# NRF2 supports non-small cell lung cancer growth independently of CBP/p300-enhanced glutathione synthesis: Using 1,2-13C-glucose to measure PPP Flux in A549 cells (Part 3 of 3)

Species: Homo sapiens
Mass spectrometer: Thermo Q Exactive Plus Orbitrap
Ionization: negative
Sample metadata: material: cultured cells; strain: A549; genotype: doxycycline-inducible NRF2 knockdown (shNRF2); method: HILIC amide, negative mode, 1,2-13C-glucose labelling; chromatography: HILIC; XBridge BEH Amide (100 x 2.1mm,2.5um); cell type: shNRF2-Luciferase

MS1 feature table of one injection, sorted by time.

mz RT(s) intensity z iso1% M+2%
566.034 275 5.8e5 - - -
64.228 275 4.4e5 - - -
294.982 275 3.7e5 - - -
359.999 275 3.6e5 - - -
141.020 275 4.9e6 - - -
660.047 275 4.3e6 1 40 -
254.044 275 6.3e5 - - -
73.028 275 6.2e5 - - -
98.024 275 4.0e5 - - -
216.040 275 3.5e5 - - -
111.019 275 3.4e5 - - -
223.031 275 6.8e5 - - -
361.860 275 6.4e5 - - -
90.046 275 5.4e5 - - -
304.995 275 4.2e5 - - -
305.041 276 1.4e6 - - -
305.196 276 1.1e6 - - -
469.359 276 5.2e5 - - -
61.338 276 4.5e5 - - -
386.993 276 6.4e5 - - -
179.037 276 4.9e5 - - -
798.045 276 1.2e6 - - -
223.127 276 7.0e5 - - -
621.025 276 6.4e5 - - -
256.091 276 3.7e5 - - -
701.024 276 4.2e6 - - -
387.273 276 9.6e5 - - -
605.005 276 7.6e5 - - -
554.041 276 6.0e5 - - -
687.008 276 5.1e5 - - -
236.065 277 1.5e6 - - -
717.045 277 1.1e6 - - -
485.004 277 4.9e5 - - -
134.036 277 2.1e6 - - -
125.023 277 1.2e6 - - -
783.026 277 1.0e6 - - -
168.989 277 6.6e5 - - -
101.023 277 4.4e5 - - -
280.979 277 3.9e5 - - -
161.045 277 4.5e6 - - -
171.027 277 3.8e5 - - -
222.062 277 1.3e6 - - -
99.005 277 1.0e6 - - -
82.002 277 8.4e5 - - -
468.009 277 5.5e5 - - -
454.997 277 3.5e5 - - -
400.022 278 4.9e6 1 26 20
797.042 278 3.9e6 - - -
564.028 278 2.8e6 1 42 26
214.033 278 2.8e6 - - -
141.025 278 1.7e6 - - -
154.011 278 1.7e6 - - -
87.008 278 1.5e6 - - -
221.999 278 1.4e6 - - -
141.004 278 1.2e6 - - -
79.450 278 7.8e5 - - -
539.021 278 7.0e5 - - -
305.000 278 6.5e5 - - -
135.039 278 6.4e5 - - -
95.980 278 5.4e5 - - -
99.008 278 5.0e5 - - -
181.009 278 4.8e5 - - -
468.698 278 4.6e5 - - -
482.025 278 3.7e6 1 31 22
133.033 278 3.2e6 - - -
154.061 278 3.2e6 - - -
134.036 278 2.9e6 - - -
646.031 278 2.5e6 1 33 -
728.034 278 1.7e6 - - -
620.024 278 1.4e6 - - -
304.850 278 1.1e6 - - -
141.029 278 8.9e5 - - -
386.006 278 8.9e5 - - -
386.778 278 8.8e5 - - -
222.911 278 7.1e5 - - -
879.045 278 6.5e5 - - -
472.037 278 6.3e5 - - -
304.003 278 6.2e5 - - -
550.012 278 5.6e5 - - -
61.338 278 5.5e5 - - -
155.032 278 4.1e5 - - -
70.450 278 3.8e5 - - -
117.258 278 3.5e5 - - -
291.016 278 5.0e5 - - -
78.958 279 4.3e6 - - -
673.954 279 1.5e6 - - -
796.959 279 1.2e6 - - -
377.956 279 6.0e5 - - -
126.995 279 5.2e5 - - -
305.200 279 4.9e5 - - -
223.130 279 4.1e5 - - -
119.034 279 3.7e5 - - -
632.953 279 3.5e6 - - -
514.952 279 2.3e6 - - -
714.956 279 2.1e6 - - -
550.949 279 1.9e6 - - -
692.974 279 1.3e6 - - -
596.955 279 1.0e6 - - -
580.960 279 9.3e5 - - -
621.920 279 7.1e5 - - -
141.011 280 4.1e6 - - -
432.948 280 3.5e6 - - -
670.909 280 2.2e6 - - -
528.926 280 2.0e6 - - -
610.930 280 1.3e6 - - -
487.924 280 1.2e6 - - -
284.962 280 1.1e6 - - -
640.898 280 1.0e6 - - -
651.930 280 9.1e5 - - -
448.969 280 8.9e5 - - -
562.919 280 8.7e5 - - -
752.911 280 7.5e5 - - -
295.953 280 6.2e5 - - -
774.894 280 4.8e5 - - -
273.971 280 4.5e5 - - -
386.943 280 4.3e5 - - -
588.905 280 5.2e6 1 10 -
365.964 280 3.0e6 - - -
648.843 280 3.0e6 - - -
558.894 280 2.3e6 - - -
569.927 280 2.2e6 - - -
588.865 280 1.4e6 - - -
599.897 280 1.4e6 - - -
517.892 280 1.2e6 - - -
547.903 280 8.5e5 - - -
662.922 280 8.2e5 - - -
468.946 280 7.0e5 - - -
156.990 280 4.6e5 - - -
692.931 280 4.3e5 - - -
342.979 280 3.4e6 - - -
536.871 280 1.6e6 - - -
544.858 280 1.6e6 - - -
577.872 280 1.6e6 - - -
596.809 280 1.5e6 - - -
730.846 280 1.3e6 - - -
629.865 280 1.0e6 - - -
670.867 280 1.0e6 - - -
547.861 280 9.2e5 - - -
536.828 280 7.7e5 - - -
790.784 280 6.8e5 - - -
344.900 280 5.8e5 - - -
364.973 280 4.4e5 - - -
424.914 280 4.4e5 - - -
525.838 280 2.9e6 - - -
552.824 280 5.9e5 - - -
724.755 280 5.6e5 - - -
228.949 280 4.6e5 - - -
578.809 280 3.6e5 - - -
702.731 281 9.1e5 - - -
656.746 281 7.6e5 - - -
412.883 281 7.1e5 - - -
522.876 281 1.4e6 - - -
653.743 281 1.0e6 - - -
343.899 281 6.6e5 - - -
502.814 281 5.8e5 - - -
481.832 281 4.0e5 - - -
442.876 281 3.3e5 - - -
560.790 281 3.7e6 - - -
340.859 281 3.1e6 - - -
587.796 281 2.1e6 - - -
696.765 281 1.5e6 - - -
565.815 281 1.3e6 - - -
174.946 281 1.2e6 - - -
713.722 281 1.0e6 - - -
480.814 281 7.6e5 - - -
674.783 281 6.6e5 - - -
438.836 281 6.3e5 - - -
614.803 281 5.7e5 - - -
403.920 281 5.6e5 - - -
751.720 281 5.6e5 - - -
458.851 281 5.5e5 - - -
452.824 281 5.4e5 - - -
729.737 281 5.3e5 - - -
806.674 281 5.0e5 - - -
532.842 281 4.7e5 - - -
441.876 281 4.2e5 - - -
381.938 281 3.6e5 - - -
789.716 281 3.4e5 - - -
220.899 281 5.1e6 - - -
280.921 281 4.4e6 - - -
434.864 281 4.0e6 - - -
538.808 281 3.7e6 - - -
418.891 281 3.4e6 - - -
318.877 281 2.8e6 - - -
516.826 281 2.3e6 - - -
421.853 281 2.1e6 - - -
554.823 281 2.0e6 - - -
740.729 281 1.8e6 - - -
718.746 281 1.8e6 - - -
647.776 281 1.5e6 - - -
362.841 281 1.5e6 - - -
625.794 281 1.3e6 - - -
388.901 281 1.3e6 - - -
784.692 281 1.2e6 - - -
636.785 281 1.1e6 - - -
707.755 281 9.5e5 - - -
324.885 281 8.3e5 - - -
724.713 281 8.1e5 - - -
460.818 281 8.1e5 - - -
218.932 281 7.7e5 - - -
322.848 281 7.3e5 - - -
158.924 281 6.5e5 - - -
338.892 281 6.1e5 - - -
296.895 281 6.1e5 - - -
615.745 281 5.4e5 - - -
443.877 281 5.2e5 - - -
485.816 281 5.1e5 - - -
64.090 281 4.1e5 - - -
66.533 281 3.4e5 - - -
489.819 282 5.1e6 - - -
511.801 282 4.5e6 - - -
549.799 282 3.5e6 - - -
391.843 282 3.3e6 - - -
467.837 282 3.1e6 - - -
527.817 282 3.0e6 - - -
473.845 282 2.9e6 - - -
284.916 282 2.9e6 - - -
571.781 282 2.7e6 1 19 -
609.778 282 2.6e6 - - -
429.840 282 2.2e6 - - -
306.898 282 2.2e6 - - -
669.758 282 1.7e6 - - -
426.857 282 1.6e6 - - -
762.711 282 1.6e6 - - -
631.760 282 1.4e6 - - -
691.740 282 1.4e6 - - -
418.849 282 1.3e6 - - -
680.749 282 1.3e6 - - -
658.767 282 1.1e6 - - -
80.962 282 7.0e5 - - -
431.826 282 6.7e5 - - -
685.773 282 6.3e5 - - -
161.957 282 5.7e5 - - -
773.701 282 5.7e5 - - -
480.832 282 5.2e5 - - -
369.860 282 5.1e5 - - -
154.927 282 5.0e5 - - -
420.835 282 3.5e5 - - -
462.813 282 5.2e6 1 10 -
246.960 282 4.7e6 - - -
302.903 282 4.5e6 - - -
503.815 282 3.6e6 - - -
664.733 282 3.5e6 - - -
533.783 282 3.3e6 - - -
582.772 282 2.9e6 1 11 -
328.880 282 2.8e6 - - -
626.777 282 2.8e6 - - -
514.805 282 2.3e6 - - -
593.763 282 2.2e6 - - -
544.816 282 1.7e6 - - -
160.961 282 1.7e6 - - -
473.804 282 1.5e6 - - -
582.813 282 1.5e6 - - -
413.866 282 1.3e6 - - -
404.875 282 1.2e6 - - -
604.754 282 1.2e6 - - -
186.938 282 1.1e6 - - -
746.737 282 9.5e5 - - -
492.824 282 9.4e5 - - -
442.817 282 6.7e5 - - -
371.846 282 6.6e5 - - -
548.799 282 6.4e5 - - -
360.874 282 6.0e5 - - -
664.817 282 5.9e5 - - -
482.800 282 5.6e5 - - -
502.796 282 5.0e5 - - -
344.830 282 4.6e5 - - -
563.794 282 4.4e5 - - -
432.844 282 5.2e6 - - -
566.840 282 4.7e6 - - -
544.774 282 3.8e6 - - -
484.920 282 3.4e6 1 9 -
242.965 282 2.8e6 - - -
454.868 282 2.4e6 - - -
402.833 282 2.3e6 - - -
410.883 282 2.3e6 - - -
574.785 282 2.2e6 - - -
555.807 282 2.1e6 - - -
443.835 282 2.0e6 - - -
708.781 282 2.0e6 - - -
585.776 282 1.5e6 - - -
288.887 282 1.2e6 - - -
686.799 282 1.2e6 - - -
366.919 282 1.2e6 - - -
637.810 282 1.2e6 - - -
514.847 282 1.1e6 - - -
425.836 282 1.1e6 - - -
626.861 282 1.0e6 - - -
686.715 282 9.1e5 - - -
266.905 282 9.0e5 - - -
645.756 282 8.5e5 - - -
518.831 282 8.2e5 - - -
768.718 282 8.1e5 - - -
560.831 282 8.0e5 - - -
466.838 282 7.7e5 - - -
615.787 282 7.4e5 - - -
384.823 282 7.0e5 - - -
577.831 282 6.7e5 - - -
675.724 282 6.1e5 - - -
585.817 282 6.0e5 - - -
648.801 282 4.9e5 - - -
697.748 282 4.5e5 - - -
600.833 282 4.3e5 - - -
570.865 282 3.5e5 - - -
495.869 282 2.2e6 - - -
558.895 282 2.0e6 - - -
448.839 282 1.5e6 - - -
536.871 282 1.4e6 - - -
667.780 282 9.5e5 - - -
604.795 282 9.2e5 - - -
678.813 282 9.0e5 - - -
470.821 282 8.6e5 - - -
507.905 282 8.0e5 - - -
618.833 282 7.9e5 - - -
496.806 282 7.2e5 - - -
618.874 282 5.2e5 - - -
141.071 283 4.4e6 - - -
607.841 283 1.3e6 - - -
629.865 283 1.1e6 - - -
574.890 283 9.8e5 - - -
465.900 283 7.9e5 - - -
488.862 283 6.7e5 - - -
790.784 283 6.3e5 - - -
254.926 283 5.4e5 - - -
812.849 283 4.8e5 - - -
529.863 283 4.6e5 - - -
432.948 283 3.6e6 - - -
283.961 283 3.0e6 - - -
492.886 283 1.6e6 - - -
588.865 283 1.2e6 - - -
577.873 283 1.1e6 - - -
730.846 283 1.0e6 - - -
700.836 283 5.5e5 - - -
633.891 283 4.9e5 - - -
282.974 283 4.7e5 - - -
711.868 283 4.3e5 - - -
141.069 283 5.0e6 - - -
670.909 283 2.6e6 - - -
569.927 283 2.5e6 - - -
528.926 283 2.0e6 - - -
599.896 283 1.8e6 - - -
539.958 283 1.3e6 - - -
487.924 283 9.8e5 - - -
659.835 283 9.5e5 - - -
621.961 283 9.1e5 - - -
141.027 283 9.1e5 - - -
551.887 283 8.9e5 - - -
774.894 283 8.7e5 - - -
662.922 283 8.1e5 - - -
722.900 283 7.9e5 - - -
566.923 283 7.4e5 - - -
592.888 283 6.5e5 - - -
470.904 283 6.3e5 - - -
703.923 283 6.2e5 - - -
82.002 283 6.0e5 - - -
622.857 283 5.4e5 - - -
387.270 283 5.3e5 - - -
126.995 283 5.3e5 - - -
426.903 283 5.1e5 - - -
457.019 283 4.6e5 - - -
621.920 283 4.4e5 - - -
588.905 283 5.2e6 - - -
610.930 283 2.3e6 - - -
514.951 283 2.1e6 - - -
714.956 283 2.0e6 - - -
580.961 283 1.4e6 - - -
596.956 283 1.2e6 - - -
640.898 283 1.1e6 - - -
366.965 283 1.1e6 - - -
673.954 283 9.9e5 - - -
440.998 283 9.0e5 - - -
752.911 283 8.5e5 - - -
651.930 283 8.0e5 - - -
521.917 283 6.8e5 - - -
692.890 283 6.6e5 - - -
611.430 283 6.5e5 - - -
562.919 283 6.3e5 - - -
618.936 283 5.0e5 - - -
498.957 283 4.7e5 - - -
656.893 283 3.9e5 - - -
141.021 284 4.0e6 - - -
124.000 284 3.3e6 - - -
632.953 284 3.3e6 - - -
591.952 284 1.5e6 - - -
358.995 284 1.4e6 - - -
276.992 284 1.3e6 - - -
692.974 284 1.3e6 - - -
141.005 284 8.5e5 - - -
129.004 284 7.5e5 - - -
70.338 284 6.3e5 - - -
127.046 284 5.8e5 - - -
755.957 284 5.8e5 - - -
625.944 284 5.4e5 - - -
403.000 284 4.3e5 - - -
140.961 284 4.8e6 1 5 -
619.020 284 2.6e6 1 22 -
61.227 284 1.6e6 - - -
797.042 284 1.1e6 - - -
624.965 284 8.2e5 - - -
796.958 284 6.8e5 - - -
